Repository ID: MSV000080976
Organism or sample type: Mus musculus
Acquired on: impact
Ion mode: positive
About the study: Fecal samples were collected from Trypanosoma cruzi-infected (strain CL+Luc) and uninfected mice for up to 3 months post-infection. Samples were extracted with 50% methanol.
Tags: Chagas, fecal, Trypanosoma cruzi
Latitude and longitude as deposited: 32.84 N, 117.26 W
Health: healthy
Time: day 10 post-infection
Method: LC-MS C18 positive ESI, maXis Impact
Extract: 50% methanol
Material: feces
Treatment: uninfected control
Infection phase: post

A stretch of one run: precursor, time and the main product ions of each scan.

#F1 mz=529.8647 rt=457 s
strong (>30%): 496.3319 496.8358
medium (5-30%): 117.0968 131.0747 175.1335 201.0973 497.3404 526.3470 527.2993 527.3466 528.3348

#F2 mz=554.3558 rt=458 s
strong (>30%): 554.3549
medium (5-30%): 525.3511
weak (<5%): 59.0564 89.0667 117.0582 117.0943 131.0758 137.1102 175.1391 255.1544 331.2148 389.2220 447.2596 518.3426 518.8524 525.8524 526.3641

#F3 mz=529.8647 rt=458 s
strong (>30%): 496.3347 496.8355
medium (5-30%): 131.0756 526.3622 527.3546

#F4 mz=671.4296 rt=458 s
strong (>30%): 671.4279
medium (5-30%): 131.0753 635.4211 635.9223
weak (<5%): 103.0797 189.1162 230.1225 259.1461 385.2263 636.4017 636.9266 669.4452

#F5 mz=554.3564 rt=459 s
strong (>30%): 554.3550
weak (<5%): 99.0857 117.0967 157.1261 175.1374 281.1525 313.2005 331.1711 331.2100 389.2168 391.2148 447.2598 505.3021 506.2960 518.3447 521.2924 525.3574 525.8524 552.3578

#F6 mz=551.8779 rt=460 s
strong (>30%): 117.0975 131.0741 157.1086 175.1381 233.1763 389.2164 389.2552 505.3053 518.3431 525.3586 525.8413
medium (5-30%): 273.1310 331.1720 506.3074

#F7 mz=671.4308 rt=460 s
strong (>30%): 671.4287
medium (5-30%): 131.0746 635.4211 635.9233
weak (<5%): 115.0806 117.0941 175.1353 233.1767 636.4199 637.4075 669.4177

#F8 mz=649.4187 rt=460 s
strong (>30%): 649.4153
medium (5-30%): 131.0743 613.4041 613.9088 614.4121 647.4492
weak (<5%): 99.0868 103.0806 132.0813 403.2276 614.9143 647.3773

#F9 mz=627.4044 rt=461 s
strong (>30%): 627.4042
medium (5-30%): 131.0761 591.3906 591.8933 592.3956
weak (<5%): 99.0874 103.0806 189.1173 355.2108 592.8979 624.3919 625.3581

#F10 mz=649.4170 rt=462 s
strong (>30%): 649.4141
medium (5-30%): 131.0751 613.4029 613.9108 614.4085
weak (<5%): 103.0799 117.0964 175.1392 255.1606 279.2359 335.2589 389.2579 405.1992 620.4290 646.4048 647.4012 647.4456

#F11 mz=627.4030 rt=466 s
strong (>30%): 627.4030
weak (<5%): 103.0446 115.0793 117.0959 131.0761 157.1088 175.1367 186.1288 233.1792 313.2020 331.2134 361.1859 389.2496 419.2299 447.2979 477.2728 535.3096 591.3897 593.3545 594.3545 598.4015 598.9011

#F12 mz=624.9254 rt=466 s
strong (>30%): 117.0961 175.1382 419.2268 622.0276 623.0364
medium (5-30%): 87.0509 99.0878 103.0434 147.0684 157.1113 205.1116 233.1783 323.1986 361.1819 389.2536 477.2671 505.3344 535.3078 593.3448 598.3998 598.9128 621.4194

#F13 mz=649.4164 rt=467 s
strong (>30%): 649.4153
medium (5-30%): 471.3826 647.4176
weak (<5%): 81.0369 87.0506 103.0422 117.0963 175.1368 186.1291 255.1612 313.1957 331.2059 347.1724 389.2514 405.2115 463.2535 472.3834 521.2927 579.3408 620.4120 621.4139 637.3770

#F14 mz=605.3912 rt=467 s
strong (>30%): 605.3895
medium (5-30%): 165.0951
weak (<5%): 103.0447 108.0906 117.0951 131.0776 157.1251 166.0981 175.1370 186.1293 375.2019 389.2507 433.2410 491.2795 549.3283 550.3303 569.3794 569.8878 576.3936 576.8872 602.3834 603.3994

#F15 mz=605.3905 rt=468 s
strong (>30%): 605.3897
medium (5-30%): 165.0955
weak (<5%): 103.0457 108.0915 117.0972 166.0998 175.1377 233.1806 313.2041 317.1584 331.2110 371.2416 375.2001 431.3942 433.2438 447.2925 491.2822 549.3243 569.3845 576.3867 576.8871 603.4083

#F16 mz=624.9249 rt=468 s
strong (>30%): 117.0948 622.0301
medium (5-30%): 87.0494 99.0864 103.0435 115.0798 147.0703 157.1262 175.1368 303.1388 361.1886 389.2557 419.2250 477.2696 535.3090 540.0132 593.3607 598.3998 598.8927 621.4127 621.9166 623.0319

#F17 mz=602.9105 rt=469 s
strong (>30%): 99.0869 103.0435 115.0800 117.0966 165.0950 175.1367 317.1592 375.2040 389.2571 549.3275 576.3848 576.8854
medium (5-30%): 157.1288 161.0859 186.1325 245.1260 313.2011 433.2427 491.2775 550.3341 577.3847 601.3826

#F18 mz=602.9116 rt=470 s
strong (>30%): 99.0845 103.0457 117.0973 157.1285 165.0958 175.1356 233.1805 317.1649 331.2166 375.2004 433.2372 491.2873 549.3181 576.3885 599.3975
medium (5-30%): 115.0805 131.0726 157.1083 357.1848 425.3474 547.3616 576.8956

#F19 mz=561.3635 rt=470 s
strong (>30%): 525.3525 561.3624
medium (5-30%): 117.0970 131.0752 525.8527 526.3556 558.3593 558.6929
weak (<5%): 132.0787 175.1350 389.2517 558.0255 559.3903

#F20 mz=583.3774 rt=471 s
strong (>30%): 583.3771
weak (<5%): 99.0845 117.0594 117.0973 118.1011 131.0745 175.1355 233.1761 255.1596 331.2074 389.2480 447.2574 528.3403 547.3704 554.3752 554.8726 555.3768 563.3378

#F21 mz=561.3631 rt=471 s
strong (>30%): 561.3612
medium (5-30%): 117.0963 131.0753 525.3534 525.8569 526.3566 558.0241 558.3541 558.6921 559.3738
weak (<5%): 447.2909

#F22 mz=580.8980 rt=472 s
strong (>30%): 117.0961 175.1376 554.3721 554.8760
medium (5-30%): 99.0865 131.0788 255.1639 313.2000 331.1817 371.2411 389.2169 389.2548 447.2581 505.2958 545.3672 547.3723 547.8722 555.3794 563.3409

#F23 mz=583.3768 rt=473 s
strong (>30%): 583.3779
weak (<5%): 115.0805 117.0581 117.0968 175.0995 175.1373 186.1277 233.1406 233.1868 255.1518 313.1782 313.2018 389.2194 447.2647 505.2991 547.8682 554.3845 554.8746 555.3808 563.3405

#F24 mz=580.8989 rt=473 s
strong (>30%): 117.0951 175.1367 233.1754 331.1724 389.2176 447.2577 505.2953 554.3769 554.8737
medium (5-30%): 99.0863 108.0907 184.0777 255.1627 371.2426 555.3690 555.8782 563.3373 564.3414

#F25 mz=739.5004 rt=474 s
strong (>30%): 263.1427 459.3592 737.4876 737.9883
medium (5-30%): 86.1018 116.0757 117.0961 120.0863 175.1384 233.1708 261.1609 346.2770 364.2880 460.3672 736.4755
weak (<5%): 99.0856 264.1434 336.2948 447.2943 461.3666 477.3735 739.4951

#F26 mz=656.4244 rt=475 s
strong (>30%): 656.4246
medium (5-30%): 117.0957 131.0746 620.4114
weak (<5%): 99.0863 103.0816 147.0714 157.1083 175.1356 186.1287 233.1806 303.1428 361.1836 517.3181 620.9171 621.4200 651.3916

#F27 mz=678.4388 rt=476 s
strong (>30%): 678.4371
medium (5-30%): 117.0964 175.1366
weak (<5%): 108.0903 115.0812 131.0750 157.1249 165.0861 186.1277 233.1794 255.1611 313.2014 331.2075 347.1713 405.2146 521.2971 637.3715 642.4249 642.9307 649.9376 650.9398 675.4379

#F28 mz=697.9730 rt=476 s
strong (>30%): 117.0957 175.1379 233.1780 694.4668
medium (5-30%): 99.0848 108.0892 115.0810 157.1082 186.1285 389.2587 391.1969 447.2953 449.2398 507.2808 565.3211 623.3591 671.4424 671.9559 681.4036 693.9656 694.9562 695.4443

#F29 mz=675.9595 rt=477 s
strong (>30%): 103.0449 117.0959 175.1383 233.1753 579.3367 672.4453
medium (5-30%): 81.0362 87.0499 108.0910 131.0730 133.0902 157.1256 163.1013 291.2196 347.1677 389.2519 405.2065 463.2474 521.2910 637.3724 649.4338 649.9354

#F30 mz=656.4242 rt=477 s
strong (>30%): 656.4246
weak (<5%): 103.0452 108.0929 115.0810 117.0957 157.1248 175.1358 186.1297 233.1799 331.2076 361.1830 389.2536 419.2258 447.2985 477.2693 535.3046 593.3541 620.4160 620.9164 627.4233 627.9272 651.3939

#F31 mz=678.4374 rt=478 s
strong (>30%): 678.4362
weak (<5%): 87.0498 103.0444 117.0948 157.1085 157.1265 163.1017 175.1377 186.1282 233.1798 331.2112 347.1740 389.2556 405.2160 463.2545 505.3393 521.2916 579.3421 580.3404 637.3774 649.4328 649.9377

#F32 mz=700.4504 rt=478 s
strong (>30%): 700.4505
weak (<5%): 87.0504 103.0458 115.0802 117.0950 131.0754 157.1091 158.0796 175.1357 186.1286 187.0991 215.1511 233.1784 331.2162 333.1536 391.2014 449.2350 507.2747 565.3146 623.3667 671.4491 681.4064

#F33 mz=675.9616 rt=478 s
strong (>30%): 89.0661 117.0966 175.1389 186.1307 233.1799 347.1669 447.2947 463.2528 521.3001 637.3771 672.4564 672.9434
medium (5-30%): 87.0504 99.0859 103.0414 115.0808 389.2533 405.2114 429.2907 579.3346 649.4227 649.9416

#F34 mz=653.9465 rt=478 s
strong (>30%): 117.0961 175.1371 477.2726 535.3105 627.4200
medium (5-30%): 87.0516 103.0442 147.0680 157.1083 157.1274 205.1093 233.1779 313.1985 331.2137 361.1843 389.2553 419.2286 536.3204 593.3515 594.3589 650.4415 651.4080

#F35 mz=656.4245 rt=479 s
strong (>30%): 656.4243
weak (<5%): 81.0371 99.0857 103.0449 117.0960 147.0682 157.1093 172.0928 175.1369 186.1284 233.1796 331.2119 361.1829 389.2552 419.2294 447.2945 477.2686 535.3110 593.3498 627.4249 627.9177 651.3928

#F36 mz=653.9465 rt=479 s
strong (>30%): 87.0491 103.0447 115.0808 117.0952 157.1051 157.1253 175.1385 233.1757 331.2126 371.2474 419.2251 477.2695 535.3074 593.3531 627.4201 627.9241 651.3962 652.3905
medium (5-30%): 118.1000 313.1992 389.2538 447.2866

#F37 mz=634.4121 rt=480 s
strong (>30%): 634.4102
weak (<5%): 87.0502 103.0442 108.0926 115.0793 117.0969 157.1077 157.1286 175.1364 186.1273 233.1750 375.1992 433.2390 447.2878 491.2785 549.3261 550.3339 605.4103 605.9030 607.3597 631.4528 632.4690

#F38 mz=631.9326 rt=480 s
strong (>30%): 99.0857 103.0437 117.0958 175.1370 233.1773 313.2015 375.1967 389.2570 433.2437 447.3016 491.2838 549.3218 605.4138 607.3680
medium (5-30%): 87.0505 108.0897 157.1082 157.1278 255.1595 353.2324 605.9097 629.4329

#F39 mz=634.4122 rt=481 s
strong (>30%): 634.4100
weak (<5%): 87.0494 103.0443 115.0813 117.0952 157.1072 157.1252 175.1397 186.1260 233.1779 313.1982 317.1603 375.1985 389.2517 433.2453 447.2926 491.2797 549.3254 605.4103 605.9093 607.3694 631.4531

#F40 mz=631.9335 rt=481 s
strong (>30%): 103.0440 117.0964 131.0748 175.1376 233.1773 375.1992 491.2787 549.3194 605.4077 607.3633 629.4437
medium (5-30%): 99.0846 115.0790 157.1090 161.0868 186.1255 255.1608 313.2026 389.2575 433.2433 447.2821 628.4254

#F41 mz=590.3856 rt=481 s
strong (>30%): 554.3711 590.3816
medium (5-30%): 117.0952 131.0751 554.8785 555.3737
weak (<5%): 103.0788 132.0771 175.1381 277.2211 389.2507 403.2293 411.3624 447.2912 461.2779 505.3334 587.4299

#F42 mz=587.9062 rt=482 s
strong (>30%): 131.0734 554.3731 554.8754 555.3751
medium (5-30%): 117.0962 157.1285 313.1938 411.3552 461.2791 563.3721

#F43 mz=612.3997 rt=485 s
strong (>30%): 612.3990
medium (5-30%): 279.2360 583.3998
weak (<5%): 117.0594 117.0955 118.1004 175.1051 175.1363 233.1741 297.2436 313.2040 331.1746 331.2073 389.2179 429.2891 447.2645 505.3160 506.3083 563.3469 583.8979 609.4259 610.3348

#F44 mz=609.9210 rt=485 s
strong (>30%): 117.0973 175.1357 279.2379 331.1800 389.2146 447.2654 563.3473 583.4019 583.8986
medium (5-30%): 99.0866 108.0914 186.1285 233.1776 252.1398 313.1977 325.2157 389.2495 505.2888 606.4086 606.7278 607.3958 607.4481

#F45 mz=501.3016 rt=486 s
strong (>30%): 499.3419
medium (5-30%): 501.3002
weak (<5%): 481.3327 498.3325 498.3664

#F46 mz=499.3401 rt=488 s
strong (>30%): 499.3398
medium (5-30%): 497.3621
weak (<5%): 133.0912 481.3256 497.3176

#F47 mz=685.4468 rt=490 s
strong (>30%): 685.4445
medium (5-30%): 117.0968
weak (<5%): 87.0493 103.0439 157.1067 157.1265 175.1379 186.1275 233.1778 313.1986 325.2174 331.2116 361.1852 389.2540 419.2257 447.2899 477.2685 505.3382 535.3038 593.3510 651.3929 656.4445

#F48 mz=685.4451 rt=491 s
strong (>30%): 685.4440
medium (5-30%): 117.0962
weak (<5%): 103.0438 115.0798 147.0709 157.1104 157.1243 175.1366 186.1293 233.1778 255.1589 313.2039 331.2140 361.1862 389.2538 419.2303 447.2956 477.2693 505.3340 535.3029 593.3493 651.3913

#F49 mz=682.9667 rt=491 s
strong (>30%): 117.0956 175.1358 186.1279 389.2508 651.3935 679.4666
medium (5-30%): 103.0452 115.0805 147.0690 157.1270 159.1414 205.1112 233.1802 255.1572 291.2183 331.2161 361.1865 419.2301 447.2979 477.2664 535.3115 593.3547

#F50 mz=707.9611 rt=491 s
strong (>30%): 707.9589
medium (5-30%): 103.0438 117.0962 175.1376
weak (<5%): 133.0923 157.1090 157.1256 233.1771 304.2591 313.2010 347.1737 389.2552 405.2145 447.2956 463.2499 521.2923 579.3329 637.3744 678.4501 695.4214 705.1226 705.4426

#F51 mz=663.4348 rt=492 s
strong (>30%): 663.4315
medium (5-30%): 117.0954 175.1383
weak (<5%): 87.0497 99.0837 103.0440 108.0917 157.1285 233.1809 313.1962 317.1531 331.2119 371.2438 375.2009 389.2565 433.2368 447.2956 491.2845 549.3237 607.3677 634.9352 661.4602

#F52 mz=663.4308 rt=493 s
strong (>30%): 663.4301
medium (5-30%): 117.0958
weak (<5%): 99.0858 103.0440 108.0915 115.0773 157.1037 157.1264 161.0849 175.1375 233.1773 313.2008 331.2074 375.1991 389.2515 433.2409 491.2869 505.3411 549.3285 607.3683 634.4240 661.4592

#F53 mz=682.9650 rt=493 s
strong (>30%): 103.0435 117.0954 157.1064 157.1241 175.1355 186.1271 205.1119 233.1782 313.2011 361.1899 389.2515 419.2254 535.3096 679.4586 679.9581 681.4633
medium (5-30%): 87.0495 99.0863 119.0752 131.0748 477.2766 656.4451

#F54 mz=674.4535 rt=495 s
strong (>30%): 87.0508 115.0798 117.0950 175.1354 233.1805 477.2734 641.4213 641.9355 651.4026 670.9237 671.4193 671.9121
medium (5-30%): 81.0382 99.0860 186.1277 447.2978 463.2864 535.3087 593.3569 637.4218 672.4198

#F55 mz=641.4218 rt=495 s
strong (>30%): 641.4186
medium (5-30%): 117.0966 175.1376
weak (<5%): 87.0509 99.0871 108.0933 117.0583 157.1059 233.1782 291.2217 313.2014 331.1772 389.2184 389.2507 447.2545 505.3045 563.3369 581.3792 581.7171 612.4145 612.9138 621.3799

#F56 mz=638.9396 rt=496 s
strong (>30%): 87.0505 108.0903 115.0803 117.0596 117.0957 175.1373 313.2002 331.1731 389.2204 389.2530 505.2954 505.3349 612.4177 621.3875 635.4123 636.0737
medium (5-30%): 157.1265 186.1291 233.1748 447.2609 612.9092 635.9264

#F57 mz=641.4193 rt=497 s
strong (>30%): 641.4185
medium (5-30%): 117.0957
weak (<5%): 87.0506 115.0818 117.0605 157.1095 157.1262 175.1370 186.1289 233.1834 313.2010 331.2176 389.2145 389.2529 447.2618 505.3053 563.3382 612.4175 612.9124 613.4186 613.9162 621.3829

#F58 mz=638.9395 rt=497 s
strong (>30%): 99.0855 117.0954 133.0894 157.1260 175.1376 233.1801 389.2175 389.2525 447.2540 447.2953 505.3024 563.3373 612.4195 612.9171 613.4185 621.3917 635.4290 635.7425 636.4379
medium (5-30%): 117.0574 313.1640 622.3926

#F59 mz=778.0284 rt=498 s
strong (>30%): 103.0443 115.0797 117.0959 157.1265 175.1376 186.1277 233.1795 774.0205 774.5135 775.0216
medium (5-30%): 87.0510 99.0873 137.1138 157.1087 215.1557 291.2222 331.2102 389.2533 447.2922 551.3038 563.3843 667.3891

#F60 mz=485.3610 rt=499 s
strong (>30%): 485.3603
medium (5-30%): 483.3819

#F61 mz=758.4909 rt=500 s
strong (>30%): 758.4913
medium (5-30%): 117.0956 175.1367
weak (<5%): 103.0453 115.0782 157.1074 157.1251 158.0800 186.1301 215.1487 233.1809 313.2012 331.2105 389.2515 391.1938 447.2945 505.3364 507.2782 565.3201 623.3542 681.4023 739.4464

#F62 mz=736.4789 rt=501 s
strong (>30%): 736.4785
medium (5-30%): 117.0957 175.1373
weak (<5%): 99.0854 103.0451 157.1075 157.1269 186.1274 233.1782 255.1619 313.2010 331.2130 371.2426 389.2528 405.2157 447.2924 463.2503 521.2980 579.3341 637.3784 695.4232 707.4814

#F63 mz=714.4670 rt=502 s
strong (>30%): 714.4661
medium (5-30%): 117.0961
weak (<5%): 81.0359 99.0856 103.0444 115.0807 157.1277 175.1371 186.1285 233.1782 313.2005 331.2095 361.1833 419.2294 447.2968 477.2730 505.3368 535.3105 563.3822 593.3519 651.3951 709.4360
